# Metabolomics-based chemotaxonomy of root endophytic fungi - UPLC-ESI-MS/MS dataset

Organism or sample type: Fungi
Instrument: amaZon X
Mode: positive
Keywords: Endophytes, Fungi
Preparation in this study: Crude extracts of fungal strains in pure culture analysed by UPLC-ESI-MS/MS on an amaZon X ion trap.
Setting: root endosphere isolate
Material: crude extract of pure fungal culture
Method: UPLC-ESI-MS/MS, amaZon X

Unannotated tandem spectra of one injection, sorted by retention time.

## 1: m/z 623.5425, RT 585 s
{"mzs": [355.209,369.112,370.186,423.171,424.242,441.239,442.179,477.202,478.260,479.319,495.229,496.291,551.175,552.165,553.239,569.209,570.167,571.229,572.966,573.943,587.315,591.267,603.319,604.043,604.297,605.255,605.438,606.285],
 "intensities": [0.07,0.36,0.07,1.00,0.24,0.14,0.07,0.40,0.28,0.08,0.43,0.28,0.67,0.21,0.11,0.83,0.12,0.07,0.13,0.08,0.10,0.08,0.10,0.16,0.38,0.29,0.09,0.26]}

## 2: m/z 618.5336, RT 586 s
{"mzs": [201.064,401.166,483.259,529.174,530.134,583.354,584.154,599.275,600.278,601.189,602.235],
 "intensities": [0.07,0.13,0.06,0.21,0.06,0.05,0.04,0.17,0.17,1.00,0.26]}

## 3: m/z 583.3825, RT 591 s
{"mzs": [523.056,541.076,542.051,543.095,550.027,565.028,566.035,567.086],
 "intensities": [0.08,1.00,0.31,0.08,0.04,0.52,0.19,0.04]}

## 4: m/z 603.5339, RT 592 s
{"mzs": [217.071,222.991,251.107,261.143,277.124,278.114,285.003,293.089,307.052,327.124,328.176,332.096,335.206,353.146,371.183,372.252,397.295,447.193,473.159,491.223,566.440,567.392,568.330,569.259,584.324,585.249,586.294,587.174],
 "intensities": [0.20,0.06,0.29,0.14,0.17,0.05,0.05,0.05,0.13,0.25,0.06,0.09,0.13,0.49,0.16,0.06,0.09,0.06,0.06,0.15,0.14,1.00,0.41,0.11,0.31,0.24,0.20,0.09]}

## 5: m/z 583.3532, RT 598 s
{"mzs": [349.132,350.090,375.154,376.169,377.183,455.322,456.280,523.060,526.067,537.130,541.054,542.030,542.989,550.000,551.250,563.320,564.211,565.040,566.048,567.045],
 "intensities": [0.15,0.09,0.20,0.11,0.08,0.11,0.05,0.09,0.04,0.05,1.00,0.31,0.05,0.04,0.07,0.08,0.08,0.78,0.23,0.07]}

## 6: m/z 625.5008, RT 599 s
{"mzs": [236.139,262.953,299.110,335.137,338.188,349.147,393.164,419.165,420.171,469.245,470.126,478.181,480.333,481.309,482.310,496.427,498.345,499.328,588.145,606.224,606.422,607.360,608.354,609.302],
 "intensities": [0.18,0.05,0.06,0.05,0.06,0.29,0.09,0.47,0.08,0.12,0.06,0.05,1.00,0.27,0.05,0.07,0.88,0.19,0.05,0.16,0.04,0.27,0.11,0.06]}

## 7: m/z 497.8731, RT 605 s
{"mzs": [236.172,478.440,480.364,481.324],
 "intensities": [0.12,0.12,1.00,0.32]}

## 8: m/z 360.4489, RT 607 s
{"mzs": [156.095,170.058,175.141,177.182,186.066,332.193,333.203,342.171,343.185],
 "intensities": [0.05,0.05,0.25,0.08,0.09,0.38,0.08,1.00,0.26]}

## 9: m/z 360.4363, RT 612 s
{"mzs": [170.020,175.150,176.082,177.097,186.055,276.207,288.118,290.069,332.187,333.196,342.181,343.195],
 "intensities": [0.05,0.29,0.05,0.12,0.10,0.04,0.05,0.05,0.41,0.08,1.00,0.23]}

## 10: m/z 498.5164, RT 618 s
{"mzs": [236.132,480.378,481.333,482.352],
 "intensities": [0.12,1.00,0.39,0.06]}

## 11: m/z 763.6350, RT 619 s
{"mzs": [317.161,411.277,441.247,465.238,466.246,467.278,468.271,483.289,495.213,496.291,517.834,525.203,541.364,542.392,563.238,681.296,691.153,703.273,719.332,720.240,721.277,725.396,743.299,744.342,745.434,746.243,746.593,761.449],
 "intensities": [0.10,0.12,0.14,0.17,0.12,0.29,0.10,0.13,0.12,0.09,0.09,0.09,1.00,0.34,0.09,0.13,0.17,0.09,0.53,0.10,0.09,0.17,0.33,0.29,0.25,0.10,0.18,0.20]}

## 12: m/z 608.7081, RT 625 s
{"mzs": [478.348,479.359,496.338,497.328,498.289],
 "intensities": [0.51,0.24,1.00,0.29,0.04]}

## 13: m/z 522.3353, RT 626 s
{"mzs": [184.072,243.086,377.291,395.234,396.193,423.259,433.322,440.374,475.169,476.166,502.295,503.254,504.346,505.318],
 "intensities": [0.31,0.05,0.05,0.04,0.05,0.06,0.07,0.04,0.08,0.05,0.07,0.08,1.00,0.48]}

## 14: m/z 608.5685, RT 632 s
{"mzs": [478.352,479.381,496.352,497.310,498.359,589.272],
 "intensities": [0.29,0.09,1.00,0.34,0.08,0.05]}

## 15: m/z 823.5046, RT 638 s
{"mzs": [369.173,423.181,424.208,441.177,477.312,551.277,569.208,570.192,605.304,623.252,624.190,641.216,659.300,661.267,677.298,678.294,695.326,696.372,741.431,751.292,752.278,753.345,769.307,770.293,801.345,802.354,803.388,804.475],
 "intensities": [0.08,0.34,0.06,0.07,0.20,0.10,0.48,0.10,0.05,1.00,0.21,0.08,0.05,0.05,0.38,0.08,0.27,0.05,0.08,0.49,0.18,0.05,0.49,0.16,0.06,0.14,0.18,0.07]}

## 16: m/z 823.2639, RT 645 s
{"mzs": [266.086,384.173,385.196,400.151,401.125,545.207,546.208,561.182,562.210,645.265,646.272,661.260,662.245,663.274,741.406],
 "intensities": [0.10,0.53,0.14,0.35,0.07,0.11,0.04,0.26,0.06,0.32,0.09,1.00,0.25,0.07,0.04]}

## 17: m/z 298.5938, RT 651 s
{"mzs": [159.897,188.928,239.209,261.147,265.178,279.187,280.243],
 "intensities": [0.05,0.05,0.04,0.05,0.06,1.00,0.19]}

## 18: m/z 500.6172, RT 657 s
{"mzs": [236.055,438.234,481.389,482.373,483.332,484.337,485.357],
 "intensities": [0.07,0.05,0.14,1.00,0.30,0.06,0.06]}

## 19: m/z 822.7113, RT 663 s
{"mzs": [716.315,717.297,764.332,803.205,803.525,804.385,805.341,806.315],
 "intensities": [0.11,0.04,0.04,0.05,0.06,1.00,0.51,0.16]}

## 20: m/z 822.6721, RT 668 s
{"mzs": [643.259,645.299,661.301,716.304,717.325,718.261,804.342,805.318,806.311],
 "intensities": [0.07,0.12,0.05,0.55,0.29,0.05,1.00,0.46,0.12]}

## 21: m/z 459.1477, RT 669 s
{"mzs": [161.078,162.103,179.078,205.047,215.073,219.080,229.091,233.100,247.170,285.149,299.195,303.203,313.232,330.743,330.993,331.210,332.188,377.246,399.285,411.273,413.303,421.154,422.303,423.216,439.253,440.307,441.234,442.216],
 "intensities": [0.31,0.07,0.48,0.07,0.10,0.13,0.09,0.13,0.08,0.28,0.09,0.60,0.10,0.15,0.15,0.31,0.20,0.09,0.10,0.09,0.10,0.09,0.14,0.21,1.00,0.42,0.89,0.19]}

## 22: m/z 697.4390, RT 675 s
{"mzs": [251.216,277.157,399.318,405.300,417.376,418.313,423.343,435.295,436.305,453.295,454.256,667.397,668.236,677.322,678.398,679.323,679.549,680.183,680.473],
 "intensities": [0.04,0.05,0.07,0.11,0.07,0.05,0.14,1.00,0.28,0.61,0.16,0.06,0.07,0.09,0.06,0.13,0.06,0.07,0.05]}

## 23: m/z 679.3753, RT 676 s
{"mzs": [265.135,281.116,295.132,359.273,363.157,377.246,389.248,398.131,399.314,400.238,405.285,407.356,416.988,417.286,418.194,423.303,435.288,436.303,453.315,641.248,643.250,643.468,644.363,659.314,660.328,660.996,661.375,662.453],
 "intensities": [0.09,0.06,0.07,0.07,0.07,0.18,0.07,0.07,0.22,0.06,0.19,0.07,0.06,0.42,0.08,0.07,1.00,0.22,0.15,0.06,0.07,0.08,0.09,0.10,0.13,0.07,0.65,0.20]}

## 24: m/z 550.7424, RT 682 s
{"mzs": [236.060,278.211,279.119,296.134,299.152,300.311,307.078,393.089,393.271,424.308,425.196,435.389,440.241,442.238,449.317,461.251,464.255,489.243,491.198,493.132,521.539,531.331,532.284,532.744,533.254,534.334,542.897,546.928],
 "intensities": [0.12,0.18,0.07,0.33,0.07,0.07,0.10,0.10,0.06,0.07,0.08,0.09,0.09,1.00,0.06,0.08,0.08,0.07,0.08,0.10,0.07,0.23,0.32,0.07,0.92,0.44,0.07,0.07]}

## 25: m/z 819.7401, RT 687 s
{"mzs": [419.187,431.285,437.287,449.318,450.233,455.275,467.325,468.262,485.294,486.248,693.540,703.496,721.448,722.494,738.493,739.117,739.476,740.526,761.421,781.822,782.311,783.339,784.342,799.427,800.244,800.464,801.378,802.516],
 "intensities": [0.05,0.09,0.13,0.30,0.06,0.07,0.60,0.19,0.24,0.08,0.08,0.10,0.33,0.28,0.05,0.08,0.59,0.22,0.05,0.05,1.00,0.63,0.16,0.07,0.08,0.06,0.29,0.14]}

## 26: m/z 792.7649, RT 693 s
{"mzs": [266.092,270.127,284.092,298.088,370.164,371.148,384.166,385.169,459.161,531.226,532.147,533.283,545.227,546.203,549.223,559.170,560.181,561.273,575.227,631.266,632.221,633.211,645.243,646.249],
 "intensities": [0.11,0.05,0.05,0.16,0.37,0.09,0.52,0.11,0.11,0.92,0.27,0.07,0.17,0.05,0.05,0.68,0.19,0.04,0.05,1.00,0.40,0.06,0.40,0.13]}

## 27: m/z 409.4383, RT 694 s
{"mzs": [171.040,173.093,177.094,191.100,211.102,213.174,217.186,229.142,231.112,251.182,265.168,267.131,281.170,285.112,289.229,303.185,321.175,325.130,339.184,351.229,363.282,373.272,374.238,381.257,389.272,390.239,391.277,392.264],
 "intensities": [0.05,0.05,0.09,0.05,0.06,0.08,0.05,0.05,0.09,0.05,0.09,0.19,0.06,0.10,0.05,0.08,0.13,0.05,0.12,0.07,0.08,0.18,0.05,0.09,0.08,0.20,1.00,0.20]}

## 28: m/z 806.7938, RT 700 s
{"mzs": [266.109,284.096,384.142,385.118,402.137,545.210,546.169,645.236,646.241,647.189],
 "intensities": [0.12,0.07,0.75,0.18,0.06,0.40,0.13,1.00,0.34,0.05]}

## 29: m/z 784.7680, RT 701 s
{"mzs": [233.816,234.067,244.105,245.068,261.149,262.090,263.157,280.157,362.201,363.242,495.158,523.198,524.190,541.188,623.256,756.321],
 "intensities": [0.05,0.09,0.63,0.15,0.04,1.00,0.19,0.06,0.15,0.05,0.12,0.31,0.05,0.23,0.17,0.07]}

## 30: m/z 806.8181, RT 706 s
{"mzs": [266.081,284.102,384.158,385.170,402.145,545.215,546.228,645.257,646.250,647.243],
 "intensities": [0.14,0.06,0.88,0.23,0.08,0.37,0.15,1.00,0.32,0.04]}

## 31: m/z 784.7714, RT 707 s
{"mzs": [234.094,244.120,245.126,262.098,263.140,362.156,495.141,523.206,524.181,541.154,623.151,755.984,756.361],
 "intensities": [0.15,0.49,0.11,1.00,0.08,0.15,0.05,0.26,0.10,0.19,0.07,0.05,0.06]}

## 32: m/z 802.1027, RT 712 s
{"mzs": [784.386,785.285],
 "intensities": [1.00,0.48]}

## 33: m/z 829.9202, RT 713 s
{"mzs": [244.107,262.124,523.220,541.214,784.350,785.320,824.357],
 "intensities": [0.18,0.21,0.05,0.14,1.00,0.34,0.04]}

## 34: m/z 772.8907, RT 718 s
{"mzs": [232.186,266.043,284.080,350.187,351.165,384.161,385.224,402.234,511.252,512.179,545.215,546.208,611.257,612.286,613.296,645.241,646.267],
 "intensities": [0.06,0.09,0.04,0.30,0.05,0.85,0.26,0.06,0.37,0.08,0.16,0.06,1.00,0.32,0.06,0.45,0.14]}

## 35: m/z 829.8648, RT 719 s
{"mzs": [244.121,262.087,523.250,541.158,784.339,785.333],
 "intensities": [0.18,0.20,0.06,0.16,1.00,0.31]}

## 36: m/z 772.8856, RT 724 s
{"mzs": [232.138,266.130,284.075,350.204,351.147,384.147,385.160,402.130,403.287,417.270,421.279,423.277,435.283,511.246,512.199,529.206,545.209,546.172,611.278,612.246,613.324,645.272,646.295,690.455,691.382,693.389,753.335,754.301],
 "intensities": [0.05,0.13,0.06,0.39,0.07,0.90,0.18,0.05,0.06,0.05,0.12,0.05,0.05,0.42,0.09,0.05,0.17,0.05,1.00,0.38,0.07,0.56,0.17,0.21,0.13,0.27,0.08,0.05]}

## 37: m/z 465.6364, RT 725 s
{"mzs": [155.053,197.121,239.209,284.022,297.195,298.157,310.991,312.209,313.113,325.254,347.272,349.178,379.217,382.178,384.290,405.251,421.260,423.116,429.371,434.491,436.178,437.261,439.241,446.188,447.150,448.236,449.336,455.711],
 "intensities": [0.83,0.56,0.32,0.28,0.44,0.57,0.24,0.27,0.28,0.27,0.52,0.36,0.26,0.52,0.34,0.41,0.63,0.48,0.66,0.49,0.39,1.00,0.49,0.51,0.59,0.33,0.91,0.43]}

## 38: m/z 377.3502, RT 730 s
{"mzs": [157.102,159.104,171.112,183.110,185.111,195.103,197.155,199.148,209.095,213.115,223.130,225.188,227.154,237.100,249.113,250.114,251.140,252.144,253.161,254.203,269.191,279.178,283.199,291.146,293.192,294.156,307.153,311.259],
 "intensities": [0.14,0.18,0.21,0.18,0.08,0.09,0.09,0.07,0.09,0.08,0.12,0.07,0.09,0.11,0.22,0.11,0.65,0.15,0.32,0.10,0.08,0.13,0.21,0.07,1.00,0.27,0.13,0.07]}

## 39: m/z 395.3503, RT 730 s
{"mzs": [199.175,211.146,223.141,227.129,237.232,241.088,251.170,252.129,253.186,255.165,267.205,269.192,270.145,271.194,283.265,293.230,294.176,297.227,307.238,308.180,311.194,312.231,325.231,335.244,375.273,376.266,377.320,378.317],
 "intensities": [0.04,0.06,0.04,0.04,0.05,0.07,0.33,0.06,0.11,0.04,0.04,0.39,0.06,0.09,0.08,0.37,0.10,0.10,0.21,0.06,1.00,0.20,0.20,0.09,0.16,0.05,0.83,0.26]}

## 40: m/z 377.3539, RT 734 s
{"mzs": [157.109,159.130,171.115,183.132,185.099,197.145,199.119,209.079,211.097,223.112,237.122,249.152,250.159,251.126,252.191,253.169,269.210,277.215,279.184,283.235,291.263,293.184,294.223,295.194,297.202,307.179,308.133,311.229],
 "intensities": [0.14,0.23,0.21,0.13,0.11,0.15,0.09,0.11,0.12,0.10,0.08,0.44,0.11,0.66,0.13,0.31,0.09,0.08,0.10,0.20,0.08,1.00,0.22,0.09,0.18,0.19,0.09,0.08]}

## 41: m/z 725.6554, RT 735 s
{"mzs": [251.149,277.182,399.299,405.301,417.302,418.265,423.265,435.289,436.281,453.286,454.247,695.347,706.670,707.458,708.029,708.441],
 "intensities": [0.04,0.05,0.04,0.14,0.17,0.04,0.12,1.00,0.27,0.56,0.18,0.07,0.04,0.19,0.05,0.08]}

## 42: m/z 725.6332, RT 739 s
{"mzs": [405.335,417.304,423.271,435.311,436.328,453.286,454.270,689.452,695.055,695.338,696.352,706.932,707.502,708.478],
 "intensities": [0.14,0.16,0.08,1.00,0.34,0.48,0.17,0.07,0.05,0.05,0.05,0.05,0.13,0.05]}

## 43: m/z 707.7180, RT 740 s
{"mzs": [251.144,267.145,269.179,295.149,305.175,333.183,359.323,361.169,377.191,399.301,405.306,407.227,417.253,418.299,419.153,435.276,436.255,453.318,454.246,631.450,632.377,671.512,688.166,689.400,690.467],
 "intensities": [0.07,0.06,0.09,0.09,0.06,0.06,0.06,0.04,0.08,0.19,0.12,0.06,0.54,0.20,0.04,1.00,0.20,0.21,0.10,0.08,0.04,0.06,0.04,0.63,0.34]}

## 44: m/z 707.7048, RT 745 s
{"mzs": [249.093,253.153,267.165,269.107,275.176,277.182,279.307,295.201,313.290,314.258,359.279,377.250,399.305,405.301,406.287,407.322,417.266,418.323,435.282,436.310,453.291,454.237,631.371,671.431,688.304,689.383,690.390],
 "intensities": [0.04,0.04,0.07,0.05,0.04,0.05,0.04,0.07,0.65,0.14,0.05,0.12,0.14,0.14,0.05,0.04,0.46,0.13,1.00,0.28,0.12,0.07,0.13,0.09,0.05,0.57,0.27]}

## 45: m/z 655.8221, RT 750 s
{"mzs": [251.116,253.146,279.146,291.084,305.213,375.299,376.293,377.241,393.271,394.304,638.381],
 "intensities": [0.05,0.04,0.04,0.06,0.06,1.00,0.22,0.16,0.56,0.10,0.04]}

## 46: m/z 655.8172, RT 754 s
{"mzs": [210.096,277.078,342.123,343.166,360.180,375.276,376.234,377.316,378.380,381.352,393.274,400.148,406.270,407.300,424.269,441.212,480.205,527.190,609.339,611.342,620.229,621.403,623.271,625.314,636.396,637.330,638.447,639.361],
 "intensities": [0.12,0.12,0.25,0.13,0.17,0.66,0.36,0.29,0.12,0.13,0.24,0.14,0.36,0.32,0.12,0.16,0.22,0.12,0.15,0.15,0.16,0.23,0.14,0.11,1.00,0.55,0.61,0.39]}

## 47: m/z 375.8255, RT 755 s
{"mzs": [157.058,183.122,195.091,197.093,209.164,211.099,221.128,223.122,225.155,235.156,249.140,250.149,251.160,252.166,263.206,277.178,291.221,292.188,305.179],
 "intensities": [0.09,0.07,0.05,0.04,0.12,0.09,0.06,0.17,0.13,0.06,1.00,0.38,0.64,0.08,0.08,0.12,0.10,0.05,0.07]}

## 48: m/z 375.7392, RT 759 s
{"mzs": [157.052,169.031,181.131,195.114,197.150,207.110,209.069,211.114,223.120,225.146,235.110,249.116,250.105,251.126,252.164,263.119,277.166,291.179,305.086],
 "intensities": [0.06,0.04,0.05,0.07,0.05,0.06,0.08,0.06,0.13,0.13,0.09,1.00,0.44,0.38,0.06,0.09,0.07,0.05,0.07]}

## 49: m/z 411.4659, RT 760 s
{"mzs": [173.098,185.114,191.108,213.096,215.132,225.143,227.143,251.152,255.114,267.146,269.145,285.157,287.154,295.172,309.201,311.244,312.236,323.210,341.212,365.322,366.281,375.300,383.338,391.269,392.326,393.270,394.301],
 "intensities": [0.05,0.04,0.12,0.05,0.04,0.05,0.05,0.08,0.05,0.10,0.17,0.11,0.07,0.05,0.06,0.05,0.05,0.06,0.06,0.21,0.06,0.16,0.07,0.04,0.05,1.00,0.24]}

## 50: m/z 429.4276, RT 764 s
{"mzs": [241.177,242.146,269.134,285.157,287.173,288.132,303.178,305.151,313.262,327.203,341.257,365.291,366.322,383.287,384.259,393.251,394.293,411.293,412.290],
 "intensities": [0.11,0.04,0.09,0.16,0.42,0.07,0.10,0.06,0.07,0.06,0.06,0.10,0.04,0.36,0.11,0.14,0.05,1.00,0.31]}

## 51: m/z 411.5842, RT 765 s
{"mzs": [173.179,191.101,199.137,215.112,239.113,241.185,243.076,251.130,253.090,267.178,269.160,281.266,285.164,287.186,295.192,309.218,323.249,341.232,351.339,365.263,375.298,392.226,393.273,394.314,395.191],
 "intensities": [0.04,0.09,0.05,0.09,0.05,0.04,0.05,0.06,0.04,0.07,0.15,0.04,0.12,0.08,0.07,0.06,0.06,0.07,0.05,0.12,0.11,0.08,1.00,0.19,0.06]}
